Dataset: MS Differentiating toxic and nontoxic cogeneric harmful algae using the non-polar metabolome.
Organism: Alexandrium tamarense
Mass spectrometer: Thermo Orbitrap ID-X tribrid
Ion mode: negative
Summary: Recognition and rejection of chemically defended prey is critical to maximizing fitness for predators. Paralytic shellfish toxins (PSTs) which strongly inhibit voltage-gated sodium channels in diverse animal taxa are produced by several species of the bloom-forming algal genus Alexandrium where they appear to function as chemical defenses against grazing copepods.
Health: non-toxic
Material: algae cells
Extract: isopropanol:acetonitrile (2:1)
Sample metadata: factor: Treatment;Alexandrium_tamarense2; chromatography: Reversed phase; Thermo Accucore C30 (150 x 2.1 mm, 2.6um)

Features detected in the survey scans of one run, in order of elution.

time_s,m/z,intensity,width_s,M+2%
49,313.062,1.1e5,7,-
49,377.160,1.1e5,7,-
50,173.030,3.9e5,13,-
50,407.148,3.8e5,5,-
50,341.124,3.6e5,6,-
50,391.153,3.6e5,6,-
50,421.164,3.3e5,6,-
50,237.044,3.3e5,8,-
50,375.121,2.7e5,4,-
50,371.127,2.6e5,5,-
50,433.164,2.2e5,6,-
50,421.127,2.1e5,6,-
50,407.103,2.0e5,6,-
50,437.195,1.8e5,7,-
50,517.186,1.8e5,4,-
50,353.137,1.8e5,6,-
50,409.164,1.8e5,7,-
50,475.175,1.7e5,8,-
50,411.098,1.7e5,6,-
50,431.185,1.7e5,8,-
50,451.211,1.6e5,6,-
50,447.180,1.6e5,8,-
50,377.174,1.6e5,6,-
50,417.169,1.6e5,7,-
50,357.155,1.6e5,7,-
50,385.142,1.6e5,6,-
50,435.143,1.6e5,6,-
50,361.165,1.5e5,11,-
50,471.180,1.5e5,8,-
50,493.185,1.5e5,10,-
50,381.132,1.5e5,4,-
50,375.158,1.5e5,6,-
50,401.137,1.4e5,6,-
50,226.979,1.4e5,6,-
50,451.138,1.3e5,3,-
50,949.671,1.1e5,6,-
50,507.201,1.1e5,6,-
50,409.101,1.1e5,4,-
50,347.090,1.1e5,4,-
50,187.097,1.0e5,7,-
50,723.503,6.2e5,8,-
50,155.865,5.5e5,8,-
50,405.132,3.7e5,8,30
50,431.148,2.6e5,7,-
50,403.153,2.5e5,6,-
50,449.195,2.5e5,6,-
50,223.098,2.4e5,8,-
50,379.153,2.3e5,6,-
50,159.982,2.3e5,9,-
50,423.143,2.1e5,8,-
50,435.179,2.1e5,8,-
50,351.145,2.0e5,5,-
50,279.124,1.9e5,8,-
50,373.142,1.9e5,4,-
50,497.335,1.9e5,7,-
50,327.145,1.8e5,12,-
50,463.211,1.8e5,8,-
50,387.121,1.7e5,5,-
50,235.098,1.7e5,8,-
50,239.093,1.7e5,8,-
50,354.992,1.6e5,4,-
50,507.157,1.6e5,8,-
50,457.193,1.6e5,6,-
50,327.120,1.6e5,8,-
50,419.184,1.5e5,13,-
50,409.145,1.5e5,4,-
50,387.158,1.5e5,7,-
50,241.108,1.4e5,8,-
50,393.123,1.4e5,8,-
50,451.175,1.3e5,6,-
50,493.222,1.3e5,4,-
50,429.169,1.3e5,7,-
50,499.176,1.3e5,3,-
50,461.195,1.2e5,8,-
50,307.119,1.2e5,7,-
50,337.124,1.2e5,4,-
50,469.170,1.2e5,4,-
50,731.321,1.2e5,6,-
50,379.176,1.1e5,13,-
50,387.166,1.1e5,7,-
50,491.206,1.1e5,3,-
50,505.222,1.0e5,6,-
51,679.375,4.1e5,6,54
51,405.169,2.7e5,7,-
51,387.184,2.6e5,3,-
51,227.060,2.5e5,8,-
51,196.811,2.3e5,7,-
51,415.153,2.3e5,8,-
51,379.108,2.2e5,4,-
51,535.152,2.0e5,7,-
51,313.129,2.0e5,7,-
51,391.134,1.9e5,8,-
51,173.435,1.9e5,10,-
51,433.200,1.7e5,7,-
51,463.175,1.7e5,8,-
51,479.206,1.6e5,5,-
51,461.159,1.6e5,7,-
51,477.190,1.6e5,8,-
51,499.181,1.6e5,4,-
51,301.085,1.5e5,6,-
51,355.132,1.5e5,7,-
51,691.400,1.5e5,7,-
51,457.133,1.5e5,6,-
51,405.192,1.4e5,9,-
51,1083.734,1.4e5,3,-
51,257.104,1.3e5,10,-
51,154.869,1.3e5,7,-
51,421.200,1.3e5,6,-
51,537.149,1.3e5,7,-
51,757.344,1.3e5,3,-
51,421.187,1.3e5,7,-
51,333.134,1.2e5,4,-
51,181.087,1.2e5,8,-
51,287.114,1.1e5,8,-
51,467.160,1.1e5,6,-
51,471.149,1.1e5,7,-
51,441.169,1.1e5,6,-
51,261.138,1.1e5,4,-
51,355.176,1.0e5,10,-
51,459.180,1.0e5,4,-
52,467.154,4.3e5,6,-
52,643.398,2.4e5,8,-
52,352.140,2.2e5,7,-
52,343.131,2.1e5,7,-
52,241.758,2.0e5,4,-
52,253.109,1.7e5,8,-
52,347.150,1.6e5,8,-
52,326.133,1.6e5,7,-
52,441.138,1.6e5,6,-
52,381.155,1.4e5,9,-
52,320.099,1.4e5,7,-
52,321.134,1.3e5,8,-
52,455.185,1.3e5,11,-
52,339.145,1.3e5,9,-
52,509.154,1.2e5,6,-
52,521.217,1.2e5,6,-
52,341.160,1.1e5,10,-
52,389.137,5.8e5,8,-
52,309.135,2.4e5,8,-
52,509.165,2.2e5,7,-
52,337.166,1.9e5,6,-
52,711.469,1.5e5,7,-
52,381.105,1.5e5,7,-
52,239.761,1.5e5,7,-
52,543.207,1.4e5,8,-
52,473.196,1.3e5,8,-
52,255.124,1.3e5,9,-
52,493.170,1.3e5,7,-
52,360.153,1.3e5,7,-
52,271.119,1.3e5,8,-
52,405.156,1.2e5,7,-
52,299.106,1.2e5,6,-
52,467.187,1.1e5,6,-
53,385.166,6.0e5,8,-
53,520.350,2.1e5,6,-
53,331.095,2.0e5,9,-
53,209.085,2.0e5,6,-
53,273.125,1.9e5,5,-
53,237.114,1.8e5,8,-
53,353.160,1.7e5,8,-
53,697.315,1.5e5,4,-
53,299.150,1.5e5,8,-
53,369.155,1.5e5,14,-
53,510.321,1.3e5,3,-
53,281.140,1.3e5,9,-
53,489.190,1.3e5,9,-
53,645.395,1.2e5,5,-
53,604.334,1.1e5,7,-
53,349.165,1.1e5,11,-
53,289.145,1.1e5,8,-
53,417.150,1.1e5,4,-
53,389.182,1.1e5,4,-
53,501.194,1.1e5,7,-
53,233.119,1.1e5,7,-
53,162.842,1.1e5,7,-
53,689.404,4.6e5,8,-
53,483.149,3.8e5,6,-
53,321.092,3.4e5,7,-
53,465.190,3.4e5,8,-
53,397.112,3.3e5,6,-
53,288.937,2.5e5,16,-
53,229.091,2.4e5,6,-
53,167.834,1.8e5,8,-
53,741.349,1.8e5,9,-
53,335.150,1.7e5,7,-
53,243.124,1.7e5,9,-
53,413.182,1.6e5,9,-
53,632.365,1.5e5,12,-
53,363.145,1.5e5,7,-
53,291.124,1.4e5,8,-
53,157.863,1.4e5,6,-
53,371.207,1.3e5,10,-
53,367.176,1.3e5,11,-
53,359.163,1.2e5,9,-
53,243.756,1.2e5,6,-
53,203.799,1.2e5,7,-
54,195.103,3.2e5,6,-
54,464.119,3.0e5,8,-
54,265.109,2.3e5,7,-
54,323.186,2.3e5,7,-
54,677.333,1.8e5,8,-
54,343.139,1.8e5,7,-
54,283.119,1.7e5,9,-
54,259.119,1.7e5,8,-
54,371.171,1.7e5,8,-
54,267.124,1.6e5,12,-
54,385.223,1.6e5,9,-
54,441.213,1.5e5,9,-
54,255.161,1.4e5,7,-
54,400.169,1.4e5,5,-
54,303.033,1.4e5,5,-
54,385.187,1.3e5,8,-
54,387.202,1.2e5,8,-
54,307.155,1.2e5,7,-
54,425.174,1.2e5,6,-
54,359.171,1.2e5,4,-
54,390.141,1.2e5,6,-
54,227.129,1.2e5,7,-
54,375.181,1.1e5,10,-
54,661.338,5.4e5,16,-
54,359.150,4.7e5,7,-
54,1009.705,4.7e5,4,-
54,165.837,4.4e5,7,-
54,163.840,3.5e5,8,-
54,423.179,2.5e5,9,-
54,311.150,2.4e5,8,-
54,255.823,2.2e5,6,-
54,293.140,2.2e5,9,-
54,725.354,2.2e5,7,-
54,723.339,2.1e5,17,-
54,257.820,2.0e5,9,-
54,311.114,2.0e5,7,-
54,221.118,1.9e5,9,-
54,435.203,1.8e5,7,-
54,271.109,1.8e5,5,-
54,415.161,1.8e5,5,-
54,425.182,1.6e5,9,-
54,319.155,1.6e5,9,-
54,397.187,1.5e5,8,-
54,723.400,1.5e5,11,-
54,246.960,1.4e5,13,-
54,386.102,1.4e5,6,-
54,205.087,1.4e5,8,-
54,383.171,1.3e5,8,-
54,395.171,1.3e5,6,-
54,317.139,1.3e5,6,-
54,365.160,1.2e5,8,-
54,417.192,1.2e5,4,-
54,431.193,1.2e5,5,-
54,423.203,1.2e5,8,-
54,1103.680,1.1e5,6,-
54,283.155,1.1e5,8,-
54,295.155,1.1e5,5,-
54,325.166,1.1e5,6,-
54,651.411,1.1e5,4,-
54,193.087,1.1e5,10,-
54,215.129,1.1e5,4,-
54,369.192,1.1e5,12,-
54,389.174,1.1e5,9,-
55,653.427,4.8e5,6,-
55,608.262,2.3e5,6,-
55,606.264,2.1e5,7,-
55,173.435,1.9e5,8,-
55,1079.747,1.7e5,17,-
55,443.229,1.5e5,7,-
55,348.110,1.4e5,7,-
55,386.169,1.4e5,8,-
55,709.453,1.4e5,6,-
55,1523.000,1.3e5,4,-
55,459.224,1.3e5,7,-
55,321.171,1.3e5,9,-
55,755.328,1.2e5,9,-
55,307.122,1.2e5,6,-
55,383.207,1.2e5,4,-
55,277.108,1.2e5,8,-
55,718.384,1.1e5,4,-
55,399.166,5.7e5,6,-
55,174.956,5.2e5,26,-
55,263.129,3.0e5,11,-
55,431.171,2.9e5,8,-
55,708.347,2.0e5,11,-
55,385.169,2.0e5,4,-
55,275.129,2.0e5,4,-
55,383.153,2.0e5,11,-
55,341.197,1.6e5,13,-
55,571.275,1.5e5,9,-
55,389.200,1.5e5,10,-
55,401.218,1.5e5,7,-
55,357.192,1.5e5,8,-
55,457.208,1.3e5,6,-
55,421.145,1.2e5,10,-
55,473.240,1.1e5,4,-
55,511.256,1.1e5,9,-
55,343.212,1.1e5,9,-
55,241.145,1.1e5,7,-
56,709.359,2.3e5,6,-
56,325.202,2.1e5,11,-
56,705.328,1.3e5,15,-
56,409.187,1.1e5,7,-
56,221.082,4.5e5,6,-
56,688.326,3.4e5,3,-
56,843.467,1.9e5,5,-
56,373.150,1.9e5,12,-
56,423.185,1.9e5,9,-
56,475.219,1.8e5,7,-
56,301.119,1.5e5,8,-
56,399.202,1.1e5,7,-
57,387.185,6.2e5,7,-
57,269.122,4.6e5,7,-
57,423.161,2.3e5,7,-
57,587.270,1.5e5,7,-
57,1069.699,1.4e5,27,-
57,265.145,1.2e5,8,-
57,183.103,1.1e5,7,-
57,411.203,1.1e5,8,-
57,445.245,1.1e5,14,-
58,707.344,4.8e5,11,-
58,510.110,2.8e5,5,-
58,685.426,2.6e5,14,-
58,689.177,2.6e5,7,40
58,361.123,1.9e5,8,-
58,566.318,1.7e5,8,-
58,243.161,1.3e5,8,-
58,691.442,1.1e5,8,-
58,914.531,2.8e5,5,-
58,748.428,2.0e5,5,-
58,299.187,1.9e5,7,-
58,249.153,1.5e5,7,-
58,419.130,1.3e5,13,-
58,355.212,1.2e5,13,-
58,411.184,1.1e5,7,-
58,309.171,1.1e5,12,-
58,229.145,1.0e5,7,-
59,1093.762,3.1e5,6,31
59,796.468,2.6e5,5,-
59,662.240,2.5e5,6,-
59,669.360,1.4e5,4,-
59,573.291,1.4e5,11,-
59,313.202,1.2e5,11,-
59,282.135,1.2e5,5,-
59,672.269,6.2e5,6,-
59,311.187,3.2e5,10,-
59,415.307,1.5e5,5,-
59,305.176,1.4e5,11,-
59,399.239,1.4e5,12,-
59,1089.661,1.1e5,5,-
60,235.134,3.9e5,7,-
60,271.192,2.1e5,7,-
60,776.499,1.7e5,5,-
60,644.274,1.3e5,6,-
60,269.176,1.3e5,12,-
60,684.327,4.0e5,6,-
60,687.180,2.4e5,8,-
60,1127.724,2.0e5,3,-
60,843.413,1.8e5,7,40
60,323.150,1.8e5,16,-
60,285.117,1.7e5,10,-
60,373.202,1.7e5,13,-
60,651.203,1.4e5,7,-
60,189.008,1.0e5,17,-
61,359.126,4.4e5,8,-
61,684.433,3.6e5,13,-
61,1101.708,2.2e5,4,30
61,303.160,1.7e5,13,-
61,773.385,1.1e5,4,-
61,327.218,1.8e5,12,-
61,339.217,1.6e5,23,-
61,659.322,1.4e5,10,-
61,357.228,1.1e5,14,-
62,437.143,3.7e5,7,-
62,285.207,2.0e5,9,-
62,160.976,1.8e5,4,-
62,191.108,1.5e5,7,-
62,457.281,1.1e5,7,-
63,437.201,2.9e5,8,-
63,1068.706,2.7e5,18,-
63,159.975,2.4e5,41,-
63,297.125,2.0e5,7,-
63,701.174,1.7e5,15,-
63,622.359,1.4e5,13,-
63,1070.703,1.2e5,14,-
63,257.176,1.2e5,8,-
63,717.169,1.1e5,11,-
64,1009.705,4.6e5,6,19
64,261.150,1.2e5,7,-
64,369.228,1.1e5,17,-
64,1167.657,1.0e5,8,-
64,642.290,4.7e5,9,45
64,655.338,4.7e5,10,-
64,534.229,3.5e5,8,-
64,420.251,2.5e5,8,-
64,720.307,2.1e5,7,-
64,387.184,1.8e5,2,-
64,807.436,1.8e5,8,-
64,283.138,1.4e5,6,-
64,473.178,1.3e5,3,-
65,645.309,4.9e5,9,41
65,769.316,4.2e5,6,-
65,652.319,4.0e5,10,-
65,766.297,3.9e5,7,-
